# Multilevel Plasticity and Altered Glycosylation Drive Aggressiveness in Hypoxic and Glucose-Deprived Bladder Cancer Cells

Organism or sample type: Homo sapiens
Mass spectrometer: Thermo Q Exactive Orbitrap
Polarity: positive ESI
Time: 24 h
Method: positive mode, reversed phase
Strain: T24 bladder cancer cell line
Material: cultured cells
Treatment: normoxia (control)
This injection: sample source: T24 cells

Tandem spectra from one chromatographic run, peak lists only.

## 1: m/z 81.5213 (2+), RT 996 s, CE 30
50.8937 (3), 53.0394 (8), 53.1486 (4), 54.9289 (3), 56.9657 (30), 58.9989 (3), 59.5223 (4), 59.6660 (3), 60.9589 (5), 62.0245 (4), 63.0072 (32), 64.0152 (7), 65.9944 (100), 67.0182 (4), 67.5107 (4), 71.0299 (37), 79.0549 (98)

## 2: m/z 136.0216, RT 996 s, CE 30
109.0110 (2), 136.0218 (100)

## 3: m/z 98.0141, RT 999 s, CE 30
56.9431 (4), 56.9657 (9), 71.9410 (5), 72.9379 (22), 74.9983 (10), 77.9995 (21), 81.0706 (3), 86.0072 (4), 87.0046 (100), 96.0099 (5)

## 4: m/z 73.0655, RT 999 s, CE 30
51.8157 (2), 53.0030 (5), 55.0551 (16), 66.4344 (2), 73.0656 (100)

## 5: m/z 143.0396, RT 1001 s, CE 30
55.0551 (3), 60.9873 (39), 72.9379 (3), 78.9978 (18), 84.9604 (51), 97.0082 (8), 102.0136 (35), 120.0239 (100)

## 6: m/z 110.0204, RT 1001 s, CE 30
67.0550 (5), 68.9829 (4), 72.9380 (5), 77.9996 (20), 87.0048 (100), 96.0100 (4)

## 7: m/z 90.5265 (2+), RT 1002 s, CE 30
56.9657 (100), 58.5056 (9), 65.0394 (6), 67.5107 (13), 71.9301 (4), 72.0816 (6), 72.9380 (24), 73.0486 (7), 76.5159 (6), 79.0186 (11), 88.0238 (5)

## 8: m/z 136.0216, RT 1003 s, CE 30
109.0111 (2), 136.0218 (100)

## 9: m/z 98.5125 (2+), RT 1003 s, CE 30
55.0552 (4), 56.9657 (10), 71.9412 (6), 72.9379 (21), 74.9984 (7), 77.9996 (21), 79.0550 (9), 81.0706 (38), 86.5063 (9), 87.0047 (81), 87.5057 (4), 96.0101 (3), 108.9588 (6), 112.9672 (14), 113.9641 (100), 114.9665 (3), 131.9745 (22)

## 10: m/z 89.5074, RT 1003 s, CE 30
56.9657 (6), 72.0452 (100), 72.0816 (4), 72.9379 (6), 73.0484 (3), 87.0049 (4)

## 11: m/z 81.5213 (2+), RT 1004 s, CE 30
53.0395 (10), 53.4683 (4), 54.8264 (4), 56.9657 (40), 59.5220 (5), 60.9586 (8), 63.0074 (25), 65.9944 (100), 71.0298 (36), 74.4655 (4), 76.5159 (5), 79.0550 (85), 102.6600 (4), 127.0077 (5), 131.4835 (5), 139.7492 (4), 141.7133 (5)

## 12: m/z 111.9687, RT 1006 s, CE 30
55.0298 (3), 55.0551 (4), 56.9656 (6), 69.0708 (35), 70.9426 (100), 70.9585 (17), 70.9807 (3), 71.9410 (91), 79.0187 (4), 93.0707 (4), 111.9688 (5)
